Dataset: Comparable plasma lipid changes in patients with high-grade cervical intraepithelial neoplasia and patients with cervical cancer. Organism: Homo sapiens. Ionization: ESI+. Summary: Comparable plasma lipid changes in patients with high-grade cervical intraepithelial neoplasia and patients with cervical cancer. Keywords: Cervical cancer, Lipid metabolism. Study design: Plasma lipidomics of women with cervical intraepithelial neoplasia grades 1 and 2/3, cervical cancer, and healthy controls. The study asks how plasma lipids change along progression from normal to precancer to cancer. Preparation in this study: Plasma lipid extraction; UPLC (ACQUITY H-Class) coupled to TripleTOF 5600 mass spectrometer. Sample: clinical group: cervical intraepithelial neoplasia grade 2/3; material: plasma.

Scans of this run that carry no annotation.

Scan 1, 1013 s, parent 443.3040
59.067; 15,
301.138; 23,
385.178; 15,
443.299; 100

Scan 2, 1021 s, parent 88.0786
88.111; 45,
88.112; 90,
88.114; 100,
88.115; 45,
88.116; 21

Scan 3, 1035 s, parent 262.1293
80.951; 5,
86.059; 5,
88.110; 5,
99.121; 5,
118.970; 5,
125.056; 5,
133.100; 5,
148.875; 5,
149.160; 5,
179.017; 5,
179.134; 5,
201.126; 5,
202.009; 5,
202.186; 5,
216.146; 5,
262.127; 69,
262.129; 100,
262.131; 69

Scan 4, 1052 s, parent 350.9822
179.022; 28,
186.998; 21,
268.999; 58,
350.979; 100

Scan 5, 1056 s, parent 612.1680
356.072; 5,
357.062; 5,
567.901; 5,
612.162; 47,
612.176; 100

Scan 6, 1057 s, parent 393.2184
59.061; 11,
149.023; 23,
150.024; 18,
151.031; 18,
168.039; 18,
228.983; 11,
393.220; 100

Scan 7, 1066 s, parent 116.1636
72.081; 4,
74.098; 100

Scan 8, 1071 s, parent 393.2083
149.015; 7,
150.022; 12,
150.031; 12,
169.034; 7,
228.980; 12,
228.984; 19,
228.988; 23,
280.162; 7,
393.204; 100,
393.212; 81

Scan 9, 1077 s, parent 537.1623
281.054; 7,
282.047; 15,
504.110; 18,
520.125; 15,
520.135; 11,
520.148; 11,
537.160; 100,
537.166; 89

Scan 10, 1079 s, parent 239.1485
89.060; 17,
89.066; 17,
133.082; 27,
170.083; 11,
177.112; 11,
195.120; 11,
197.092; 22,
197.124; 5,
211.138; 5,
221.113; 5,
221.193; 5,
222.163; 5,
239.149; 100

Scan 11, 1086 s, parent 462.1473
341.013; 16,
341.019; 26,
429.071; 16,
429.077; 16,
429.083; 21,
429.089; 31,
429.094; 26,
429.103; 16,
445.098; 26,
445.110; 69,
445.116; 74,
445.125; 100,
445.131; 47,
445.137; 31,
462.151; 84

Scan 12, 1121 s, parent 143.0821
82.997; 44,
82.999; 44,
84.081; 58,
101.007; 72,
101.010; 100,
101.104; 58,
101.111; 44,
143.080; 14

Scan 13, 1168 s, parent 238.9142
89.059; 100,
133.079; 100,
133.085; 100,
169.092; 64,
194.927; 64,
197.085; 64,
197.135; 64,
222.157; 64

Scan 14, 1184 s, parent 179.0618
58.070; 24,
72.045; 24,
120.980; 37,
179.062; 100
